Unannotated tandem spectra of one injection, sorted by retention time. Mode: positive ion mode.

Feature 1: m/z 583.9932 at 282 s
vs [over 70%]: 133.082 | s [30 to 70%]: 89.058 177.107 | m [10 to 30%]: 87.042 | w [up to 10%]: 91.045 99.041 102.065 111.041 113.057 124.077 131.066 134.085 137.056 155.066 175.091 195.116 199.091 221.132 239.142 283.166 371.215 525.274

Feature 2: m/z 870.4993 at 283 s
vs [over 70%]: 133.082 | s [30 to 70%]: 89.058 177.107 | m [10 to 30%]: 87.042 221.131 | w [up to 10%]: 113.057 131.066 134.086 175.091 239.141 283.166 327.192 331.163 371.216 375.190 415.241 419.215 481.249 525.272 569.297 613.322 657.346

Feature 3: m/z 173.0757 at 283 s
vs [over 70%]: 145.082 | s [30 to 70%]: 144.074 | m [10 to 30%]: 130.059 | w [up to 10%]: 103.050 115.049 117.065 128.045 131.063 143.067 146.085

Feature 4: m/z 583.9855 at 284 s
vs [over 70%]: 133.080 | s [30 to 70%]: 89.057 177.104 | m [10 to 30%]: 87.040 | w [up to 10%]: 91.043 99.040 102.063 111.040 113.055 124.075 131.064 134.084 135.067 137.054 155.064 157.079 175.088 195.113 221.129 239.139 283.163 525.263

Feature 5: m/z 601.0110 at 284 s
vs [over 70%]: 133.080 | s [30 to 70%]: 89.056 177.104 | m [10 to 30%]: 87.041 | w [up to 10%]: 99.040 111.040 113.055 124.076 131.065 134.084 137.053 155.063 175.088 199.088 221.128 239.139 283.163 327.186 437.215 481.240 525.264 569.288

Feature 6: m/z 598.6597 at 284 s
vs [over 70%]: 133.080 | s [30 to 70%]: 89.056 177.104 | m [10 to 30%]: 87.041 | w [up to 10%]: 99.040 102.063 111.040 113.055 124.075 131.065 134.083 137.053 155.063 175.089 199.088 221.128 239.138 283.162 437.218 481.240 525.263 569.288

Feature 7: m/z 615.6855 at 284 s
vs [over 70%]: 133.080 | s [30 to 70%]: 89.056 177.104 | m [10 to 30%]: 87.041 481.240 525.264 569.288 | w [up to 10%]: 111.039 113.055 131.064 134.084 137.053 155.064 175.089 221.128 239.138 283.163 327.186 371.212 393.194 437.216 613.314

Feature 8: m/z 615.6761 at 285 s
vs [over 70%]: 133.078 | s [30 to 70%]: 89.055 177.102 | m [10 to 30%]: 87.039 525.257 | w [up to 10%]: 111.038 113.053 131.063 134.082 137.052 155.061 175.087 221.125 239.135 283.158 327.182 349.163 393.187 437.209 481.233 569.281 613.304

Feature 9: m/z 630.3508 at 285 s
vs [over 70%]: 133.078 | s [30 to 70%]: 89.055 177.102 | m [10 to 30%]: 87.040 481.233 525.257 569.280 613.304 | w [up to 10%]: 111.037 113.053 131.062 134.081 137.051 155.061 175.086 221.124 239.134 283.158 327.182 371.205 393.187 437.210

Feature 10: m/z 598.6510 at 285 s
vs [over 70%]: 89.055 133.078 | s [30 to 70%]: 177.101 | m [10 to 30%]: 87.039 113.053 | w [up to 10%]: 91.042 95.043 102.063 111.038 124.073 131.062 134.081 137.051 155.062 175.086 195.110 221.126 239.135 283.159 481.230 525.254 569.277

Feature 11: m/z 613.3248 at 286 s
vs [over 70%]: 133.078 | s [30 to 70%]: 89.055 177.102 | m [10 to 30%]: 87.040 | w [up to 10%]: 91.042 95.044 102.062 111.037 113.053 131.063 134.081 137.052 155.062 175.087 221.124 239.135 283.157 327.182 437.211 481.234 525.258 569.281

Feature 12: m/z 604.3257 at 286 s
vs [over 70%]: 133.078 | s [30 to 70%]: 89.055 177.102 | m [10 to 30%]: 87.040 202.111 481.232 525.261 569.282 | w [up to 10%]: 90.060 113.053 131.063 134.080 137.051 155.061 175.085 195.110 239.135 283.160 327.180 349.163 393.184 437.209

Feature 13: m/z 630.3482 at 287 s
vs [over 70%]: 133.077 | s [30 to 70%]: 89.055 177.101 | m [10 to 30%]: 87.039 525.255 | w [up to 10%]: 91.042 111.037 113.053 131.062 134.081 137.051 155.061 175.085 221.123 283.157 327.181 371.205 393.186 437.206 481.230 569.278 613.300

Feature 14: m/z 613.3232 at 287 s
vs [over 70%]: 133.078 | s [30 to 70%]: 89.054 177.100 | m [10 to 30%]: 87.039 | w [up to 10%]: 95.042 99.038 111.037 113.053 124.072 131.062 134.081 137.049 155.061 175.086 221.125 239.131 283.157 327.180 437.209 481.231 525.254 569.277

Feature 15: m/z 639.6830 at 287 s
vs [over 70%]: 133.078 | s [30 to 70%]: 89.055 177.101 | m [10 to 30%]: 87.039 569.278 | w [up to 10%]: 111.037 113.053 131.062 134.082 137.051 155.061 175.085 221.124 239.134 283.157 327.180 349.161 393.184 437.208 481.231 525.256 613.300

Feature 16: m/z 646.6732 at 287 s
vs [over 70%]: 133.077 | s [30 to 70%]: 89.055 177.101 | m [10 to 30%]: 87.039 481.231 525.255 569.279 613.301 | w [up to 10%]: 111.037 113.053 131.062 134.081 137.051 155.061 175.086 221.124 239.134 283.157 327.180 371.203 393.185 437.206

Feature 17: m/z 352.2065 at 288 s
vs [over 70%]: 202.111 352.207 | s [30 to 70%]: 174.081 188.096 201.103 216.125 226.110 254.139 268.154 294.168 | m [10 to 30%]: 111.074 203.116 214.111 215.117 228.125 238.109 239.116 240.124 242.139 252.123 266.138 269.160

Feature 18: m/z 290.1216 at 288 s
vs [over 70%]: 216.089 | s [30 to 70%]: 200.095 | m [10 to 30%]: 198.080 201.100 217.092 245.090 260.076 | w [up to 10%]: 157.080 174.081 187.089 188.095 199.086 212.095 214.073 230.104 231.111 242.067 243.074 244.082 257.089 261.079 290.122

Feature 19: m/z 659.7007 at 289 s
vs [over 70%]: 133.078 | s [30 to 70%]: 89.055 177.102 | m [10 to 30%]: 87.039 525.256 569.281 | w [up to 10%]: 113.054 131.062 134.082 137.052 155.062 175.086 221.126 239.137 283.159 327.183 371.207 415.230 437.209 481.232 613.306 657.324

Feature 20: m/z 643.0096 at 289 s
vs [over 70%]: 133.078 | s [30 to 70%]: 89.055 177.102 | m [10 to 30%]: 87.039 | w [up to 10%]: 99.038 111.037 113.053 131.063 134.080 137.052 155.060 175.086 221.125 239.134 283.160 327.182 371.204 437.211 481.231 525.257 569.281 613.309

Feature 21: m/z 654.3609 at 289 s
vs [over 70%]: 133.078 | s [30 to 70%]: 89.055 177.102 | m [10 to 30%]: 87.040 569.281 | w [up to 10%]: 111.038 113.054 131.062 134.081 137.051 155.061 175.087 221.125 239.135 283.160 327.182 349.164 364.089 437.211 481.236 525.258 613.308

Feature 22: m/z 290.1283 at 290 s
vs [over 70%]: 216.094 | s [30 to 70%]: 200.100 | m [10 to 30%]: 198.084 201.104 217.097 260.082 | w [up to 10%]: 157.083 174.085 187.092 188.100 199.090 214.078 226.078 230.109 231.115 242.072 243.077 244.088 245.096 246.100 257.096 261.087

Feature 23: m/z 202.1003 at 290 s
vs [over 70%]: 174.085 | s [30 to 70%]: 124.071 142.081 | m [10 to 30%]: 95.046 98.021 113.055 145.085 161.077 | w [up to 10%]: 96.078 116.031 125.076 131.069 144.075 146.088 159.063 160.071 173.077 175.087 184.091 187.092 189.071 200.098

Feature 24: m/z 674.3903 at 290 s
vs [over 70%]: 133.081 | s [30 to 70%]: 89.057 177.106 | m [10 to 30%]: 87.041 221.129 525.269 569.292 613.316 | w [up to 10%]: 111.040 113.056 131.066 134.086 137.054 155.064 175.090 239.139 283.165 327.189 393.197 437.220 481.243 657.346

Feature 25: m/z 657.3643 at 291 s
vs [over 70%]: 133.081 | s [30 to 70%]: 89.057 177.106 | m [10 to 30%]: 87.041 481.242 525.269 613.319 | w [up to 10%]: 113.055 131.067 134.085 137.054 155.064 175.090 195.116 221.131 283.164 327.189 349.167 371.214 393.195 437.221 569.297

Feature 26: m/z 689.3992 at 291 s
vs [over 70%]: 133.081 | s [30 to 70%]: 89.057 177.106 | m [10 to 30%]: 87.041 221.131 481.246 525.269 569.293 | w [up to 10%]: 113.056 131.065 134.084 137.055 155.066 175.091 239.140 283.164 327.189 371.214 415.242 437.220 613.319 657.343

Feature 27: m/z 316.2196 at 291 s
vs [over 70%]: 260.158 | s [30 to 70%]: 202.118 218.148 316.220 | m [10 to 30%]: 178.118 204.097 242.148 261.162 301.069 | w [up to 10%]: 162.051 162.088 164.103 174.087 176.067 176.103 189.110 190.082 203.121 217.141 219.152 258.179 273.076

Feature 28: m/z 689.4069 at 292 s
vs [over 70%]: 133.083 | s [30 to 70%]: 89.058 177.108 | m [10 to 30%]: 87.043 131.067 481.250 525.276 569.303 | w [up to 10%]: 113.057 134.085 137.056 155.068 175.093 221.133 239.145 283.169 327.195 393.201 415.244 437.227 613.323 657.351

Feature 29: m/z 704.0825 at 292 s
vs [over 70%]: 133.083 | s [30 to 70%]: 89.058 177.108 | m [10 to 30%]: 87.043 525.274 613.325 | w [up to 10%]: 111.042 113.057 131.068 134.088 137.057 175.092 221.132 239.142 283.166 327.196 371.217 437.227 481.251 569.299 657.349 701.372

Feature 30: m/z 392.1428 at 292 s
vs [over 70%]: 145.046 | s [30 to 70%]: 333.116 334.122 | m [10 to 30%]: 173.077 218.058 220.074 | w [up to 10%]: 103.036 146.050 174.083 178.118 203.035 204.041 204.099 205.049 305.123 306.127 319.099 335.124 347.130 360.099 375.127 378.113

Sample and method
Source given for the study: food metagenome
Instrument: maXis
Method: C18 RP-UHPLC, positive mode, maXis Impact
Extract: ethanol
Title: GFOP - Food - Plate8 normalLQ
Repository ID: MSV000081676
